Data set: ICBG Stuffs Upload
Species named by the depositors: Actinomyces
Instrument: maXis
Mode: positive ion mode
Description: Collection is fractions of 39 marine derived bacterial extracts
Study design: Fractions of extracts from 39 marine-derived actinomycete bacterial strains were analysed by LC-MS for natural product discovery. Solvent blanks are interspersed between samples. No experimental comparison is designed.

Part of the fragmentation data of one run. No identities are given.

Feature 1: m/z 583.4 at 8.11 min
m/z (Th) = 58.3 76.8 95.5 105.6 115.4 119.1 135.1 135.1 151.1 159.1 175.0 189.2 191.0 197.1 217.2 229.2 233.1 244.9 252.0 270.9 275.1 277.2 281.1 300.9 303.9 308.9 330.9 414.1 445.2 448.3 449.3 466.9 524.4 574.9 581.0 583.4
Relative intensity = 20 14 18 13 13 14 13 19 15 15 13 14 16 27 23 18 16 14 18 13 15 15 14 18 15 15 13 14 32 14 14 15 14 15 14 100

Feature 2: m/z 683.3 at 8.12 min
m/z (Th) = 64.7 66.7 111.2 133.1 137.1 159.0 197.1 227.0 230.9 287.9 339.9 368.8 375.3 375.3 401.3 426.1 483.2 484.2 499.1 501.2 503.8 514.2 526.6 529.2 529.2 530.2 547.2 549.2 581.6 609.4 617.4 624.1 678.4 681.5 681.6 683.6
Relative intensity = 24 22 23 24 77 35 22 23 20 23 22 26 20 22 22 21 20 26 26 26 21 32 20 62 74 32 100 22 23 30 27 23 25 32 21 34

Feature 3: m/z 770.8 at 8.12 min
m/z (Th) = 70.7 90.9 102.1 137.5 159.0 159.0 177.1 182.1 227.0 228.0 237.1 279.1 298.9 317.2 363.9 387.2 430.9 437.5 438.2 446.2 448.1 487.3 515.3 568.1 568.4 587.1 611.7 613.3 653.4 706.8 715.4 721.8 722.8 739.0 750.8 770.6
Relative intensity = 17 17 14 13 45 17 13 16 100 27 14 13 14 15 16 17 28 13 13 14 14 14 13 13 16 16 15 17 14 14 14 16 18 18 17 15

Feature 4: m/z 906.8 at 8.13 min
m/z (Th) = 85.6 159.0 159.0 182.7 186.9 204.3 215.1 227.0 228.0 249.2 253.1 287.1 293.2 361.2 362.9 430.9 444.3 489.3 498.9 502.9 515.4 580.8 585.1 629.1 630.3 660.2 670.4 736.0 755.4 766.4 772.1 812.5 816.9 903.7 905.0 907.2
Relative intensity = 16 38 13 19 13 15 20 100 13 14 14 14 15 15 64 25 15 14 14 15 16 16 15 13 14 20 15 17 14 14 13 20 15 19 14 17

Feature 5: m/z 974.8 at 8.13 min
m/z (Th) = 86.9 101.3 126.0 137.1 147.0 159.0 219.7 227.0 228.0 294.9 298.0 313.1 315.2 340.3 362.9 366.3 373.2 398.9 406.9 417.3 430.9 436.7 473.4 502.9 527.0 537.8 545.3 547.4 565.4 637.4 676.9 689.6 798.0 893.7 910.7 971.5
Relative intensity = 21 17 19 19 15 58 24 100 18 32 22 18 18 15 76 19 20 15 15 15 51 20 15 18 21 16 16 17 20 17 19 19 15 22 15 16

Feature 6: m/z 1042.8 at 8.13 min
m/z (Th) = 81.6 156.6 159.0 195.1 227.0 228.0 292.0 298.9 320.2 362.9 365.2 372.9 414.3 430.9 439.2 479.3 534.8 537.3 550.8 560.8 567.9 571.0 597.3 610.0 615.3 671.6 723.4 741.3 766.2 805.2 806.8 827.5 871.7 906.8 910.0 1024.5
Relative intensity = 13 15 14 13 100 13 13 12 12 50 13 16 16 48 14 12 14 20 14 15 13 15 14 13 16 19 15 12 14 14 14 12 13 12 14 13

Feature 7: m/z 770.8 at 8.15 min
m/z (Th) = 57.6 111.0 159.0 227.0 228.0 229.0 230.9 252.9 257.0 289.3 317.1 362.9 431.2 445.1 447.3 480.6 488.4 518.3 544.9 545.3 550.7 555.0 562.2 588.5 588.9 593.4 608.9 617.9 625.4 627.5 669.6 705.3 731.3 750.0 770.5 770.7
Relative intensity = 13 15 81 100 32 15 17 15 14 17 16 26 14 14 18 17 16 14 16 15 18 15 14 15 14 14 14 14 14 14 14 16 14 21 15 14

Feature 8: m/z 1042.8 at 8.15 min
m/z (Th) = 113.0 135.0 136.1 159.0 159.0 163.1 176.2 191.1 227.0 228.0 294.9 308.4 362.9 377.3 388.9 412.8 417.3 418.3 430.9 451.0 474.8 498.9 499.0 567.9 571.2 679.6 680.7 685.5 706.3 711.4 717.7 736.7 755.7 818.8 845.1 958.8
Relative intensity = 22 21 23 20 24 21 23 25 100 24 21 23 42 21 20 19 23 21 81 19 20 24 21 24 20 22 24 21 25 20 24 24 27 20 21 24

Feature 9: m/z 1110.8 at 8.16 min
m/z (Th) = 67.4 117.5 123.0 137.8 159.0 187.7 207.0 227.0 227.0 231.0 243.7 264.9 287.1 294.9 295.9 317.2 320.7 330.3 362.9 401.2 417.9 430.9 465.1 494.3 500.9 550.4 563.3 565.1 620.4 685.5 729.9 738.8 765.8 896.6 974.9 1096.4
Relative intensity = 34 32 24 34 31 28 32 78 28 32 31 24 29 31 23 27 26 24 79 25 24 100 28 22 38 36 26 28 22 24 25 39 29 23 30 26

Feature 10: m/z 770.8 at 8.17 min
m/z (Th) = 85.8 85.9 87.0 91.0 135.0 137.1 159.0 226.9 228.9 263.1 294.9 296.9 349.2 359.2 362.9 363.0 418.9 452.8 458.3 489.6 519.3 533.2 566.3 574.8 589.4 677.1 693.4 693.7 704.4 730.8 731.3 731.3 766.9 767.8 770.7 771.0
Relative intensity = 14 14 15 12 13 12 46 100 15 13 13 12 17 12 19 13 12 12 12 15 18 12 12 12 12 16 12 15 13 16 12 15 17 14 12 16

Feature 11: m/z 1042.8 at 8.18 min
m/z (Th) = 60.1 66.7 137.2 159.0 189.7 211.7 226.9 257.0 298.9 317.2 319.1 362.9 364.8 364.9 408.1 413.2 430.9 431.9 437.2 459.4 499.4 517.3 517.4 566.9 566.9 567.3 569.0 639.5 643.5 680.1 682.3 686.3 698.5 750.6 831.8 855.0
Relative intensity = 24 29 26 52 27 21 100 28 23 21 21 35 23 22 24 23 73 24 22 25 21 22 27 22 27 21 21 21 24 22 21 22 22 22 26 27

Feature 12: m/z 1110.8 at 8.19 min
m/z (Th) = 71.9 159.0 169.1 227.0 227.9 238.5 270.2 271.0 294.9 303.2 362.9 421.3 426.9 430.9 431.9 443.1 471.7 488.8 498.9 519.5 562.8 566.9 567.0 567.9 569.1 576.1 585.3 603.3 604.4 700.2 714.2 749.4 758.7 775.5 871.1 1006.8
Relative intensity = 16 18 21 100 20 24 16 16 17 16 61 16 19 45 20 19 25 19 27 17 19 16 17 19 20 16 21 17 19 19 18 24 16 25 18 21

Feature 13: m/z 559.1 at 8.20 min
m/z (Th) = 91.0 121.0 133.0 167.0 191.1 194.9 209.1 222.9 244.9 255.1 256.2 297.1 299.2 307.2 308.9 313.0 345.2 346.2 348.9 349.3 357.1 372.3 378.3 383.0 389.3 469.4 488.3 515.3 525.3 545.5 556.3 557.4 559.1 559.4 559.4 559.5
Relative intensity = 32 49 42 36 55 32 45 37 48 36 43 43 36 49 36 42 37 37 38 36 51 44 36 41 41 48 39 70 43 34 49 34 100 57 50 32

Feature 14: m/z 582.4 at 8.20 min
m/z (Th) = 47.0 49.6 63.3 85.5 87.6 104.8 115.1 154.1 158.1 161.1 165.1 171.1 177.0 197.1 199.2 211.1 217.2 222.9 230.9 251.9 262.9 284.2 309.0 312.9 335.2 443.2 444.3 445.3 446.2 447.3 449.3 456.8 544.3 544.8 580.4 582.4
Relative intensity = 59 52 56 52 52 51 54 62 78 63 56 52 51 63 78 57 54 54 53 62 57 51 51 73 62 100 60 56 51 53 54 51 77 51 54 83

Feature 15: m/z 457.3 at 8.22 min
m/z (Th) = 108.4 133.1 133.6 176.1 184.9 202.9 207.1 256.9 261.2 263.8 285.1 288.0 289.2 291.2 315.2 316.3 323.2 359.0 391.1 416.2 447.0 454.3 454.5 457.3 457.4
Relative intensity = 5 19 29 19 21 14 20 19 18 2 20 13 14 17 9 17 14 12 17 17 12 21 6 100 19

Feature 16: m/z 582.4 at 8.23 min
m/z (Th) = 60.4 109.1 131.0 133.1 147.1 159.0 159.1 176.0 179.1 189.2 209.1 222.9 225.1 226.9 251.0 251.6 257.0 262.9 289.1 302.1 312.9 330.9 411.2 421.2 446.3 447.3 449.3 453.3 472.1 507.3 546.4 551.3 560.4 579.4 580.3 582.4
Relative intensity = 39 37 39 49 45 50 45 60 48 38 41 72 37 84 53 51 39 50 40 39 55 37 41 62 89 73 61 39 42 40 41 46 51 44 50 100

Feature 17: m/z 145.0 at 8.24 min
m/z (Th) = 93.3 104.0 122.0 124.0 131.1 132.0 134.0 141.6
Relative intensity = 23 100 34 61 21 27 43 24

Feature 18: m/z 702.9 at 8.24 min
m/z (Th) = 94.3 123.6 157.0 159.0 163.1 211.0 227.0 228.0 289.1 305.1 362.6 369.2 392.0 423.1 439.3 447.3 482.6 499.5 506.3 510.2 512.8 514.8 517.4 534.2 568.2 569.2 631.5 635.5 641.3 645.5 660.7 670.4 683.4 685.4 687.8 699.4
Relative intensity = 9 9 10 26 12 12 100 13 10 15 9 11 13 13 9 9 11 10 15 9 10 11 9 10 15 10 11 9 10 9 9 9 12 9 10 12

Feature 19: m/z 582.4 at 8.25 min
m/z (Th) = 56.3 61.4 81.6 90.0 95.1 96.5 98.1 123.1 128.1 147.0 159.0 161.1 163.2 173.1 181.1 195.8 197.1 223.1 239.1 241.2 247.1 262.9 263.9 275.1 277.1 292.2 344.2 362.9 413.2 413.3 444.2 445.3 446.3 446.3 486.9 582.4
Relative intensity = 33 40 39 54 54 45 39 33 47 39 46 50 46 33 38 39 90 45 39 37 37 65 45 43 37 39 40 36 44 42 55 87 59 50 38 100

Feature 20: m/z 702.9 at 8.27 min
m/z (Th) = 53.4 80.7 103.0 124.3 140.0 159.0 191.1 213.0 213.1 226.9 227.0 227.9 239.1 249.1 263.9 290.2 294.9 311.3 358.3 447.1 447.2 473.8 487.4 489.3 495.8 559.7 604.7 613.4 671.5 672.4 682.1 682.5 684.9 699.7 703.0 703.1
Relative intensity = 11 8 9 10 12 48 10 9 9 8 100 11 9 8 9 9 13 9 9 11 9 12 9 10 16 11 11 10 10 9 11 9 9 9 9 10

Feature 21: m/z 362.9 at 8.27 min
m/z (Th) = 64.7 87.3 123.0 144.3 159.0 162.1 193.1 210.1 226.9 249.1 303.2 305.2 361.3 363.2 363.3
Relative intensity = 9 33 38 16 100 29 22 40 11 9 24 37 19 23 37

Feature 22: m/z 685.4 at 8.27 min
m/z (Th) = 95.1 130.0 137.1 138.1 141.2 159.0 163.0 193.1 222.8 224.2 226.9 253.9 262.9 270.9 313.5 339.1 363.3 366.3 420.8 427.1 434.3 520.2 529.2 547.3 548.2 557.4 561.6 582.2 604.4 629.1 632.4 682.5 683.4 683.6 685.4 685.6
Relative intensity = 46 32 45 38 41 41 33 34 34 36 41 34 32 37 35 34 36 44 34 54 34 33 49 45 53 39 32 32 32 37 34 35 37 38 100 35

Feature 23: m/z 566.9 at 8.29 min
m/z (Th) = 70.3 70.6 70.7 91.0 107.1 109.1 115.1 123.1 141.0 159.0 160.0 162.9 165.6 169.1 195.1 197.1 208.3 216.2 226.9 227.0 228.0 251.1 261.1 291.2 300.9 322.9 329.2 362.9 371.2 428.2 428.3 430.2 430.3 431.2 432.2 565.0
Relative intensity = 14 14 18 15 14 15 14 15 13 33 13 17 12 18 14 24 13 13 100 16 14 13 14 13 14 20 12 13 15 12 12 20 12 25 12 13

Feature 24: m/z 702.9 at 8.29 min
m/z (Th) = 47.2 61.8 84.1 126.5 139.1 156.1 159.0 159.6 160.0 204.2 207.1 227.0 233.1 238.0 251.1 264.1 292.9 301.0 308.0 313.1 343.2 350.1 362.9 371.2 375.1 412.9 430.9 440.1 577.8 627.1 654.4 682.8 687.4 699.5 700.5 702.5
Relative intensity = 16 14 15 19 22 17 35 14 21 16 16 100 15 14 16 16 16 15 14 15 18 18 41 14 15 17 16 14 15 17 19 15 15 20 23 19

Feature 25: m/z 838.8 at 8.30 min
m/z (Th) = 66.0 91.0 98.2 153.0 155.1 159.0 193.2 194.7 227.0 242.9 279.1 283.3 285.0 285.1 294.9 315.0 334.2 362.9 374.8 377.1 397.1 399.2 424.4 430.9 452.8 502.3 525.3 606.9 634.1 638.4 639.4 695.4 702.5 704.9 763.4 817.3
Relative intensity = 12 14 13 14 12 42 15 13 100 13 13 13 13 14 13 16 16 30 11 12 12 13 13 29 12 14 16 12 12 12 13 15 13 12 13 13

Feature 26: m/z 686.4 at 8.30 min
m/z (Th) = 92.5 108.4 137.1 159.0 180.4 185.5 197.1 198.1 209.1 210.1 211.1 220.0 221.0 227.0 231.0 235.1 335.1 341.1 353.1 353.8 366.9 410.1 427.1 428.1 473.6 485.1 485.4 529.2 549.2 550.2 551.2 607.4 668.1 684.0 686.4 686.8
Relative intensity = 14 17 62 17 16 16 71 15 100 26 12 19 21 19 15 13 20 24 46 14 13 13 53 25 15 12 13 14 93 59 20 14 13 15 57 21

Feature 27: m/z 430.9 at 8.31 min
m/z (Th) = 91.0 103.5 159.0 159.0 159.1 181.8 184.9 185.1 203.0 227.0 275.1 281.1 301.2 313.2 317.2 318.2 321.1 321.6 321.7 333.2 374.2 376.4 382.3 387.2 408.1 411.2 423.4 429.3 429.4 431.3
Relative intensity = 30 18 100 28 27 20 24 26 22 29 9 31 33 17 10 14 14 14 4 34 24 16 17 18 19 24 25 17 17 21

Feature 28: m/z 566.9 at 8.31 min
m/z (Th) = 58.9 61.3 91.0 102.0 105.0 133.1 134.1 159.0 162.9 167.2 173.1 196.1 197.1 197.1 205.1 227.0 227.9 244.9 259.0 263.2 333.3 415.2 428.2 428.3 429.2 431.2 433.2 452.8 482.8 536.3 543.3 543.9 545.9 563.3 564.4 565.3
Relative intensity = 24 20 17 21 24 23 22 100 33 25 19 29 19 18 23 88 29 17 20 19 18 22 60 22 18 25 22 17 18 21 23 30 18 19 21 18

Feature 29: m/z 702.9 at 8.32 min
m/z (Th) = 52.8 91.0 137.1 142.4 159.0 159.3 160.0 218.0 226.9 227.0 227.9 269.1 294.9 301.2 320.9 351.2 429.3 433.3 461.1 464.1 489.3 499.3 507.1 518.3 543.2 570.1 576.3 602.9 611.4 663.0 670.3 670.4 682.6 699.4 700.0 700.5
Relative intensity = 11 13 10 15 44 12 10 11 100 16 20 10 22 11 14 12 12 10 12 12 11 11 12 10 14 14 12 11 12 10 11 10 11 12 13 11

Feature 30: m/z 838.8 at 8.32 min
m/z (Th) = 96.9 129.1 135.1 159.0 159.5 163.8 189.1 225.1 227.0 227.0 228.0 232.9 297.2 362.9 363.0 397.1 415.2 430.9 444.4 498.9 522.3 546.3 574.0 581.4 611.6 615.9 621.4 655.5 699.9 701.5 733.9 744.4 814.5 832.5 836.2 836.6
Relative intensity = 9 8 10 48 8 8 9 8 100 11 8 9 9 36 10 13 9 27 8 10 9 11 9 9 9 9 8 9 8 10 10 10 9 9 10 10
